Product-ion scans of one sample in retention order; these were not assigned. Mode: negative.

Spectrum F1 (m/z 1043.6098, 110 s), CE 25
196.0378 0.132, 214.0477 0.087, 279.2330 0.450, 283.2422 0.358, 303.2332 0.609, 327.2328 0.892, 420.2071 0.059, 476.2797 0.367, 500.2804 0.407, 524.2777 1.000, 665.3560 0.060

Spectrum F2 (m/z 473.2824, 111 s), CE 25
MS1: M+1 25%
77.9697 0.007, 222.1113 0.008, 357.6741 0.009, 436.2442 0.008, 473.2826 1.000

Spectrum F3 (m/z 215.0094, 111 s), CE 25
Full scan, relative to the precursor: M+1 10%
214.9599 0.009, 215.0093 1.000, 215.1277 0.011

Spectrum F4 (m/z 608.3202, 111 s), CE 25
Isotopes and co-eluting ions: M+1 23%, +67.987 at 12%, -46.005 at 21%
110.9157 0.056, 112.9846 0.776, 113.0237 0.075, 152.9949 0.184, 196.0380 0.245, 222.9761 0.064, 255.2343 0.112, 268.0594 0.125, 279.2325 1.000, 327.2328 0.109, 392.7052 0.066, 476.2798 0.736, 518.2858 0.070, 608.3228 0.745

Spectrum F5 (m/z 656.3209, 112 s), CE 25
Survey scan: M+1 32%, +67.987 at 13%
112.9845 0.759, 115.1180 0.080, 152.9949 0.243, 196.0369 0.280, 214.0494 0.086, 268.0590 0.256, 283.2446 0.410, 327.2326 1.000, 427.8423 0.083, 524.2786 0.848, 656.3207 0.975

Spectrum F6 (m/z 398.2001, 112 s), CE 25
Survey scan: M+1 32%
99.9248 0.083, 100.9326 0.086, 115.9197 1.000, 116.9278 0.060, 124.9995 0.038, 168.0551 0.048, 227.2470 0.089, 227.2698 0.047, 261.0702 0.048, 292.2401 0.041, 301.2173 0.077

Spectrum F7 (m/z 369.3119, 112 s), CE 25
115.9193 0.018, 116.9274 0.025, 131.0816 0.395, 325.3225 0.062, 369.3119 1.000

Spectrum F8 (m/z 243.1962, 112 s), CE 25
82.0285 0.058, 110.0238 1.000, 111.0192 0.109, 122.0240 0.040, 132.0282 0.023, 140.0342 0.194, 146.9600 0.055, 152.0345 0.260, 153.0298 0.193, 174.9552 0.203, 197.1903 0.056, 200.0559 0.828, 225.1488 0.046, 243.1961 0.702

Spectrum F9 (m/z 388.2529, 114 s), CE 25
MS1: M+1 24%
144.9026 0.009, 227.3871 0.021, 301.2155 0.013, 388.2528 1.000

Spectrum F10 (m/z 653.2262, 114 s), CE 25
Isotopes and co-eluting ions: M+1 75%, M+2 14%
100.9319 0.113, 115.9198 1.000, 158.9746 0.663, 197.2377 0.075, 229.8334 0.081, 301.2188 0.080, 568.8646 0.073, 587.7169 0.075

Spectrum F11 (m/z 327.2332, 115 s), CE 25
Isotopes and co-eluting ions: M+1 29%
75.0075 0.134, 89.0728 0.101, 199.1934 0.111, 215.2512 0.126, 229.1964 0.126, 229.2487 0.181, 283.2440 0.612, 301.2285 0.134, 327.2293 1.000

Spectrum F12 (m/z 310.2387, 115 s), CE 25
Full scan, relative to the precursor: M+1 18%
266.2497 0.034, 310.2390 1.000

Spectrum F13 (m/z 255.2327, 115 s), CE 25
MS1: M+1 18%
237.1502 0.012, 255.2327 1.000

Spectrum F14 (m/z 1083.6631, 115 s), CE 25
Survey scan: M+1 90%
90.0817 0.087, 135.8884 0.083, 168.0439 0.109, 203.0878 0.079, 255.2332 0.341, 279.2342 0.163, 301.2277 0.134, 303.2323 0.658, 335.3444 0.092, 480.3100 0.725, 504.3058 0.149, 528.3094 1.000

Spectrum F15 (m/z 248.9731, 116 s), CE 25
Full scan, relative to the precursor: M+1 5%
248.9730 1.000, 249.0362 0.015, 249.1199 0.006, 249.1491 0.030

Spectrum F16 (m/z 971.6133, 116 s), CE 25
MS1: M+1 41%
77.9807 0.015, 101.9575 0.020, 107.1217 0.017, 140.0108 0.022, 141.0853 0.016, 196.0378 0.035, 214.0485 0.030, 279.2330 1.000, 288.1919 0.018, 301.2372 0.052, 476.1982 0.022, 476.2783 0.885, 476.3582 0.032, 735.2829 0.019

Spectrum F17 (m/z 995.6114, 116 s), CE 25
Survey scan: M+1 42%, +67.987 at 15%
114.0447 0.019, 196.0376 0.037, 214.0483 0.046, 259.2429 0.050, 279.2331 0.050, 303.2329 1.000, 476.2792 0.040, 500.2786 0.758, 706.8251 0.020

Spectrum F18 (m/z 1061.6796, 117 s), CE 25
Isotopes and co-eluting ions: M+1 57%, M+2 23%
224.0688 0.031, 242.0796 0.033, 255.2328 0.350, 281.2485 0.748, 301.2263 0.018, 480.2295 0.021, 480.3095 1.000, 481.3164 0.022, 482.3136 0.018, 504.3110 0.021, 505.3141 0.025, 506.3248 0.857, 540.3308 0.091, 566.3483 0.093

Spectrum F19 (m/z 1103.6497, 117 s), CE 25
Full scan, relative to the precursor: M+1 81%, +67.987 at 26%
112.9846 1.000, 193.8376 0.017, 226.8660 0.053, 246.8293 0.017, 255.2329 0.083, 284.9621 0.019, 294.0729 0.016, 301.2084 0.022, 301.2406 0.022, 480.3091 0.212, 662.5582 0.020, 686.3769 0.018, 760.0355 0.019

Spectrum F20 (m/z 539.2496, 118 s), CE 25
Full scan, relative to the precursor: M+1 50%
224.1303 0.056, 225.0487 0.101, 253.2158 0.054, 254.2195 0.075, 255.2335 0.046, 283.2396 0.043, 295.0759 0.035, 301.2076 0.079, 335.1544 0.149, 479.2982 0.101, 493.2434 1.000

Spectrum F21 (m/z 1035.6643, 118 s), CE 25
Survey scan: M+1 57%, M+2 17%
120.0741 0.011, 224.0688 0.029, 255.2328 0.378, 480.3093 1.000, 540.3306 0.082

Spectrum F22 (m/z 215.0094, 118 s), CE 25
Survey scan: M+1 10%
215.0094 1.000, 215.0486 0.005, 215.0586 0.009, 215.1278 0.012

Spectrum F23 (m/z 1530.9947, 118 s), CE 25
224.0692 0.021, 227.4243 0.012, 255.2328 0.349, 480.3094 1.000, 540.3305 0.136

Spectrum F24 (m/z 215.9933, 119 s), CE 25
144.0082 0.021, 144.8887 0.005, 215.9928 1.000

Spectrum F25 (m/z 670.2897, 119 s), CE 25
79.0824 0.016, 118.9648 0.019, 123.0730 0.017, 146.9603 0.215, 174.9553 1.000, 245.8416 0.016, 451.9569 0.016, 630.3442 0.017

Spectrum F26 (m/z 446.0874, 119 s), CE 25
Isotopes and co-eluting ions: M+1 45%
102.9627 0.049, 137.1135 0.046, 308.9932 0.045, 357.1026 0.273, 373.0976 0.135, 388.0839 0.107, 401.0914 1.000, 402.1027 0.066, 446.0891 0.331

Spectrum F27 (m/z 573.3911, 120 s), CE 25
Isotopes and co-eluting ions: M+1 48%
85.0587 0.020, 135.9783 0.023, 144.8924 0.027, 224.0685 0.063, 242.0785 0.029, 288.2613 0.028, 288.2924 0.954, 301.2293 0.053, 407.4492 0.021, 513.3691 1.000, 513.4570 0.046

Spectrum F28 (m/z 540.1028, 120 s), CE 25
224.0692 0.058, 242.0792 0.018, 255.2328 0.763, 480.3096 1.000

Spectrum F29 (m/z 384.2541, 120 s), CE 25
145.0970 0.095, 231.0156 0.067, 250.8041 0.070, 384.2531 1.000

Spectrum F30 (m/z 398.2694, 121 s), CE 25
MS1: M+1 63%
88.0393 1.000, 99.9246 0.019, 109.9641 0.018, 226.8670 0.043, 240.1215 0.020, 301.2067 0.030, 301.2394 0.022, 398.2698 0.687

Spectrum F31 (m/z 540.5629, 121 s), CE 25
120.0743 0.011, 224.0689 0.088, 226.9807 0.011, 242.0799 0.021, 255.2328 1.000, 480.3096 0.942

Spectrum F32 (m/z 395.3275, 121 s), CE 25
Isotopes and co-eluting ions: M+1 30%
99.9250 0.045, 100.9327 0.020, 115.9198 0.078, 116.9275 0.169, 131.0816 0.438, 301.2247 0.142, 351.3386 0.047, 377.1407 0.042, 395.3278 1.000

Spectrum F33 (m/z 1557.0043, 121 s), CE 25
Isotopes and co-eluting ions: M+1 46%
106.6924 0.026, 107.9354 0.024, 169.9601 0.026, 230.7003 0.024, 255.2327 0.304, 281.2477 0.280, 453.3279 0.025, 480.3093 1.000, 506.3241 0.453, 540.3326 0.101, 566.3479 0.050, 649.0643 0.024, 933.7944 0.025, 1422.4973 0.023

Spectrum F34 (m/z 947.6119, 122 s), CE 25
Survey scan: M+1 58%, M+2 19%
113.0664 0.012, 196.0373 0.069, 214.0481 0.017, 255.2327 0.734, 452.2781 1.000

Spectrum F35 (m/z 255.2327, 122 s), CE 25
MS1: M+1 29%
211.1698 0.005, 255.2326 1.000

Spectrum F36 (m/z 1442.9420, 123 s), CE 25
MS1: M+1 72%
78.9580 0.010, 113.0673 0.011, 196.0374 0.043, 255.2328 0.526, 301.2316 0.019, 452.2783 1.000, 452.3528 0.015

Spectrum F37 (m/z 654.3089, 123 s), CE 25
100.9327 0.051, 115.9198 0.777, 127.9966 0.036, 130.9822 0.042, 158.9750 1.000, 174.1495 0.037, 239.2928 0.032, 303.2335 0.051, 334.1850 0.034, 452.9070 0.035

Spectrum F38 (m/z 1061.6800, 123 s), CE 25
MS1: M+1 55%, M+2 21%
120.0757 0.012, 224.0690 0.057, 226.9360 0.014, 242.0799 0.022, 255.2328 0.388, 279.2335 0.015, 281.2122 0.013, 281.2485 0.515, 480.3096 0.964, 506.3250 1.000, 540.3296 0.080, 566.3455 0.071

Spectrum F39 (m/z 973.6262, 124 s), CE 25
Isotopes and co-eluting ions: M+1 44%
113.0669 0.011, 140.0106 0.013, 196.0374 0.065, 214.0484 0.031, 255.2327 0.715, 281.2485 0.190, 452.2784 1.000, 453.2835 0.010, 478.2941 0.143

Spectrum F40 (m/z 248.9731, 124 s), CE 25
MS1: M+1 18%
151.0259 0.007, 229.0965 0.006, 248.9730 1.000

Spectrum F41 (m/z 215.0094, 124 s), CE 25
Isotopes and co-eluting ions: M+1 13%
215.0094 1.000, 215.0484 0.005, 215.0587 0.008, 215.1277 0.010

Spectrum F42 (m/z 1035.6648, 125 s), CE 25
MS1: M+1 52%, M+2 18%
120.0741 0.010, 224.0691 0.026, 255.2328 0.331, 480.3095 1.000, 540.3308 0.085

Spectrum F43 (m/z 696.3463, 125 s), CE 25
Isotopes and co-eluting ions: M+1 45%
78.9831 0.014, 99.9144 0.018, 146.9604 0.024, 174.9549 0.112, 196.0376 0.068, 214.0482 0.020, 255.2060 0.015, 255.2328 0.772, 452.2784 1.000, 579.7681 0.018, 651.9545 0.019

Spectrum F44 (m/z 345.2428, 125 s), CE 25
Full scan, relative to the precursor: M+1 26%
78.1571 0.052, 87.6634 0.052, 191.1957 0.046, 202.9283 0.062, 227.5791 0.106, 345.2439 1.000

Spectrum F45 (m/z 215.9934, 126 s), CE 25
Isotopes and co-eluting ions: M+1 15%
144.0087 0.012, 215.9933 1.000

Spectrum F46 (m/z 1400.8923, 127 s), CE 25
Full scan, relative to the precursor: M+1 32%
126.8990 0.017, 185.8795 0.018, 195.0438 0.016, 196.0364 0.031, 227.2799 0.046, 255.2326 0.419, 301.2339 0.021, 350.3693 0.018, 452.2782 1.000, 497.1042 0.019

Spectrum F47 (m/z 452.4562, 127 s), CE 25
140.0107 0.011, 196.0375 0.097, 214.0483 0.020, 255.2328 1.000

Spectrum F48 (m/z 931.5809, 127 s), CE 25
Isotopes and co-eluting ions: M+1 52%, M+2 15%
110.9468 0.016, 113.0677 0.016, 140.0112 0.016, 160.0562 0.011, 196.0372 0.121, 214.0480 0.039, 255.2329 0.651, 281.2119 0.018, 281.2485 0.812, 281.2849 0.015, 301.2220 0.023, 452.2785 0.842, 478.2133 0.025, 478.2940 1.000

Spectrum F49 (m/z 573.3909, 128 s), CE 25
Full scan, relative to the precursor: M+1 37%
110.9374 0.020, 144.8987 0.018, 152.9949 0.022, 224.0697 0.081, 228.0295 0.032, 242.0791 0.018, 253.1712 0.016, 255.2325 0.018, 288.2383 0.023, 288.2927 0.888, 301.2335 0.018, 386.0241 0.019, 497.2076 0.018, 513.3691 1.000

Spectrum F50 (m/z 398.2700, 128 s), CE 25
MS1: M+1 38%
88.0392 1.000, 110.9463 0.029, 164.0707 0.065, 168.0668 0.029, 211.2433 0.029, 226.7386 0.084, 301.2109 0.047, 301.2436 0.028, 398.2700 0.871

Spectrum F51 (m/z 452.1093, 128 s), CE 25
140.0108 0.010, 196.0375 0.091, 214.0481 0.020, 255.2329 1.000

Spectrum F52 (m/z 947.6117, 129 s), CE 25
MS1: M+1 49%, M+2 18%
113.0665 0.011, 196.0374 0.062, 214.0479 0.015, 255.2328 0.672, 452.2784 1.000

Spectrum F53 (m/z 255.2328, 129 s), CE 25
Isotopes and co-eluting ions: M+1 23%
211.1689 0.005, 255.2327 1.000

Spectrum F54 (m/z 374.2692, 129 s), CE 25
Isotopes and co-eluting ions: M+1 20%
88.0393 0.970, 116.9022 0.014, 301.2128 0.022, 374.2706 1.000

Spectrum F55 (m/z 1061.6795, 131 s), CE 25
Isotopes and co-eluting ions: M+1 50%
95.9166 0.024, 224.0697 0.066, 255.2328 0.316, 281.2486 0.408, 301.2104 0.082, 301.2454 0.032, 394.6977 0.029, 430.9927 0.026, 444.9231 0.026, 480.3097 0.941, 506.3249 1.000, 540.3314 0.108, 566.3489 0.075, 745.9589 0.030

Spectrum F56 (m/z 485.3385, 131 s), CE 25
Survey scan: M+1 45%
99.9245 0.023, 111.0808 0.020, 141.0009 0.017, 189.8772 0.020, 196.0375 0.102, 214.0472 0.027, 222.2411 0.017, 238.2749 0.020, 241.2670 0.018, 288.2927 1.000, 288.3209 0.017, 327.2325 0.025, 383.0725 0.018, 485.3408 0.420

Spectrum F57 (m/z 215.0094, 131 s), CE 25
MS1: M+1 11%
214.9608 0.008, 214.9702 0.005, 215.0093 1.000, 215.0480 0.006, 215.0587 0.007, 215.1278 0.010

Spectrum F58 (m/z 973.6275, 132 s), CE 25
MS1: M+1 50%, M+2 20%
196.0374 0.084, 214.0484 0.029, 255.2327 0.343, 281.2484 0.800, 301.2244 0.021, 452.2782 0.470, 478.2938 1.000

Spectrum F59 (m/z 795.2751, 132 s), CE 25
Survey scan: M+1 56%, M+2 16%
99.9250 0.049, 100.9325 0.104, 115.9197 1.000, 116.9274 0.028, 117.8884 0.024, 158.9746 0.635, 229.0871 0.028, 255.2331 0.052, 256.2418 0.027, 301.2090 0.026, 452.2761 0.060, 608.6168 0.033

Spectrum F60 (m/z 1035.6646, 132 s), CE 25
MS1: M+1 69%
144.9143 0.015, 224.0691 0.027, 255.2030 0.022, 255.2328 0.337, 301.2116 0.041, 359.1754 0.016, 399.3438 0.015, 480.2284 0.023, 480.3096 1.000, 480.3911 0.034, 540.3337 0.082

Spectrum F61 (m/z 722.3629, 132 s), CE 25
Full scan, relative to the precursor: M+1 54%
108.1141 0.046, 158.9756 0.075, 196.0374 0.074, 281.2174 0.028, 281.2484 0.907, 301.2227 0.105, 478.2933 1.000, 601.2909 0.043

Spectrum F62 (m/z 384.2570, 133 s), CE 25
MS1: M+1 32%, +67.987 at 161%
99.9248 0.028, 148.0426 0.316, 152.0479 0.028, 200.8029 0.032, 288.1881 0.033, 292.2645 0.057, 301.2210 0.121, 328.9358 0.033, 336.2538 0.175, 384.2574 1.000

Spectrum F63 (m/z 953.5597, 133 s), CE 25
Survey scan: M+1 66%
168.0448 0.059, 196.0372 0.153, 255.2330 0.884, 281.2481 0.866, 281.2809 0.063, 301.2083 0.108, 301.2481 0.070, 303.2336 0.073, 441.7184 0.044, 452.2785 0.833, 458.2809 0.054, 478.2936 1.000, 953.5518 0.228

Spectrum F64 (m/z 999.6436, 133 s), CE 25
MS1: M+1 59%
167.9039 0.018, 196.0379 0.085, 255.2332 0.047, 281.2131 0.032, 281.2485 0.769, 281.2782 0.019, 301.2304 0.040, 303.3307 0.017, 397.0243 0.019, 452.2778 0.071, 478.2142 0.022, 478.2940 1.000, 478.3744 0.029, 551.5334 0.019

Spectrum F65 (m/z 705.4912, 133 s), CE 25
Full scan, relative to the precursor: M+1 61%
87.9351 0.016, 168.0473 0.022, 173.0531 0.016, 283.2424 0.112, 303.2340 0.050, 327.2325 0.281, 348.9793 0.018, 377.2454 0.021, 443.6729 0.020, 705.4922 1.000

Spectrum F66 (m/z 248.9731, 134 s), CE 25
151.0251 0.006, 248.9729 1.000

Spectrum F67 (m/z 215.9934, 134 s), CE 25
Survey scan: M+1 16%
144.0079 0.024, 215.9931 1.000

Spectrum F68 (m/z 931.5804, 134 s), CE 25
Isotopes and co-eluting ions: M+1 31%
78.9582 0.018, 152.9087 0.011, 196.0374 0.121, 214.0476 0.034, 228.8279 0.016, 255.2327 0.655, 281.2124 0.026, 281.2485 0.814, 295.2269 0.019, 452.2783 0.851, 457.4207 0.012, 478.2936 1.000, 478.3737 0.024, 602.5472 0.013

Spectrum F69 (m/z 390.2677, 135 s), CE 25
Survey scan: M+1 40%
77.1566 0.015, 229.1910 0.024, 279.4927 0.015, 301.2347 0.023, 390.2686 1.000

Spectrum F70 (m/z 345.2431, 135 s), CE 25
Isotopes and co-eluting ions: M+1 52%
202.9296 0.141, 229.0428 0.129, 301.2335 0.174, 345.2428 1.000

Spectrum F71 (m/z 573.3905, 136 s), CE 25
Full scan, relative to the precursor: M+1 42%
87.0052 0.048, 105.0464 0.049, 110.9394 0.074, 152.9949 0.068, 206.2531 0.047, 227.1937 0.127, 255.2323 0.075, 288.2923 0.940, 301.2189 0.090, 401.8300 0.055, 513.3699 1.000, 533.8746 0.062

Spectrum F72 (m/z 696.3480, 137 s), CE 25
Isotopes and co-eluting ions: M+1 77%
174.9554 0.452, 236.0184 0.124, 255.2325 1.000, 452.2788 0.966

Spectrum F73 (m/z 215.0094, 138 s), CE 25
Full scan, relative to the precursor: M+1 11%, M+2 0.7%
214.9599 0.009, 215.0093 1.000, 215.1278 0.009

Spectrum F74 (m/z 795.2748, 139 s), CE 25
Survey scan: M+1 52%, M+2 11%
100.9331 0.079, 115.9197 1.000, 158.9746 0.646, 197.2305 0.056, 203.1848 0.044, 301.2095 0.069, 492.9648 0.046, 630.6499 0.050

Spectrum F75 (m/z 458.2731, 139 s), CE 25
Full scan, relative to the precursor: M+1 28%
105.9771 0.042, 110.9334 0.051, 114.9810 0.041, 148.0427 0.666, 197.2173 0.055, 281.2470 0.070, 282.6997 0.043, 301.2335 0.056, 410.2724 0.087, 438.0505 0.050, 458.2738 1.000

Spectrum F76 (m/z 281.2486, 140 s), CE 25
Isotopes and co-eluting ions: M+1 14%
234.2210 0.011, 281.2483 1.000

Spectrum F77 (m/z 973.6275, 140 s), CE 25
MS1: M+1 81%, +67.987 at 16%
196.0370 0.058, 210.0298 0.031, 219.1251 0.031, 228.1794 0.035, 255.2332 0.154, 281.2486 0.803, 301.2240 0.070, 320.0597 0.032, 452.2771 0.193, 472.8869 0.031, 478.2939 1.000, 492.5303 0.031, 567.8052 0.034, 879.8016 0.029

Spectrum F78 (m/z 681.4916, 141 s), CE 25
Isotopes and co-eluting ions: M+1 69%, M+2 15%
112.9841 0.040, 279.2324 0.643, 280.2364 0.041, 281.2474 0.045, 303.2325 0.200, 441.8159 0.031, 478.2961 0.070, 515.4078 0.031, 681.4924 1.000

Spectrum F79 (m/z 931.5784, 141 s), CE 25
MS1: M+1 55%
196.0376 0.203, 227.8936 0.173, 255.2331 0.586, 281.2488 0.623, 301.2168 0.119, 436.2820 0.657, 445.5352 0.085, 452.2787 0.842, 478.2946 1.000, 823.0195 0.077

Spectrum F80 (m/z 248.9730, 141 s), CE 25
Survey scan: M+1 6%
112.9846 0.015, 248.9729 1.000

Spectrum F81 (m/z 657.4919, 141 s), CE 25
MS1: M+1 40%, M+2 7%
112.9845 0.010, 134.0315 0.011, 227.7505 0.023, 236.8242 0.011, 279.2004 0.014, 279.2326 0.930, 280.2366 0.033, 301.2300 0.017, 321.2244 0.018, 607.0983 0.012, 657.4952 1.000

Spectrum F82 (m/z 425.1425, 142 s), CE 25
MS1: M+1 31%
89.9224 0.057, 99.9247 1.000, 115.9196 0.851, 116.9272 0.360, 164.0715 0.081, 173.9907 0.057, 177.0963 0.060, 313.9667 0.061, 421.1093 0.080, 425.1413 0.380

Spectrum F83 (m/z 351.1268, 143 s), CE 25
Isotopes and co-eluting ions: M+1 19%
88.0392 0.070, 89.0424 0.012, 99.9247 0.288, 100.9324 0.024, 115.9197 0.161, 116.9275 0.365, 199.9785 0.013, 294.0549 0.009, 301.2100 0.013, 307.1377 0.036, 333.1157 0.018, 339.1262 0.022, 347.0953 0.034, 351.1267 1.000

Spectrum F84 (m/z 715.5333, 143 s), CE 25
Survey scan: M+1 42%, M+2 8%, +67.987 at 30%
227.0395 0.010, 279.2328 1.000, 280.2369 0.048, 715.5355 0.057

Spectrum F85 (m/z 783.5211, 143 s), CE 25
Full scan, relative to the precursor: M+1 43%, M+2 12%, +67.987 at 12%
267.9616 0.011, 279.2327 1.000, 280.2361 0.050, 301.2179 0.027, 342.3733 0.012, 715.5334 0.234, 783.5203 0.031

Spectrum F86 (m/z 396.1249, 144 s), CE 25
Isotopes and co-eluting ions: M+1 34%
99.9250 0.823, 115.9195 0.812, 116.9278 0.230, 144.9226 0.426, 147.8991 0.168, 301.2407 0.316, 332.6772 0.138, 332.8977 0.150, 350.2699 0.144, 351.1269 1.000

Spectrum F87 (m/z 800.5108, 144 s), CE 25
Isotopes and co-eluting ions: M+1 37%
168.9427 0.057, 279.2326 1.000, 301.2023 0.124, 301.2410 0.105, 328.0067 0.065, 335.3436 0.064, 364.2089 0.101, 433.2141 0.060, 436.3752 0.064, 591.9701 0.065, 667.0379 0.060, 715.5325 0.256, 800.5103 0.726

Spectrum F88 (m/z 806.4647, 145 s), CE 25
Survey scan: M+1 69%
99.9246 0.381, 115.9198 0.533, 116.9278 0.252, 155.9513 0.261, 158.9750 0.290, 172.9538 0.439, 174.9549 0.440, 203.7993 0.128, 279.2324 0.125, 301.2328 0.199, 436.1922 1.000, 453.1932 0.465, 509.2967 0.144, 691.0155 0.120

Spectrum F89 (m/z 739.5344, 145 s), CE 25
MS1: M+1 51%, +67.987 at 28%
174.9545 0.102, 279.2327 1.000, 280.2368 0.101, 301.2289 0.087, 303.2327 0.537, 405.7208 0.067, 690.0227 0.072, 739.5374 0.112

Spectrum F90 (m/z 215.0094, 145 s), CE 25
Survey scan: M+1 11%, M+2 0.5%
214.9608 0.006, 214.9706 0.005, 215.0094 1.000, 215.0485 0.006, 215.0584 0.009, 215.1280 0.010

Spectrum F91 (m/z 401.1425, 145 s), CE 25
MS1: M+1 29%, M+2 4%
99.9247 1.000, 100.9326 0.066, 115.9197 0.556, 116.9276 0.464, 127.9565 0.028, 212.9859 0.026, 235.0061 0.043, 253.0172 0.091, 266.0247 0.046, 292.0416 0.039, 293.0470 0.039, 383.1315 0.066, 397.1115 0.119, 401.1427 0.709

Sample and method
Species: Mus musculus
Acquired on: Thermo Q Exactive Plus Orbitrap
Material: liver
Method: negative mode, reversed phase C18
Genotype: wild type
Treatment: 24 h fasting, no NAC
Project: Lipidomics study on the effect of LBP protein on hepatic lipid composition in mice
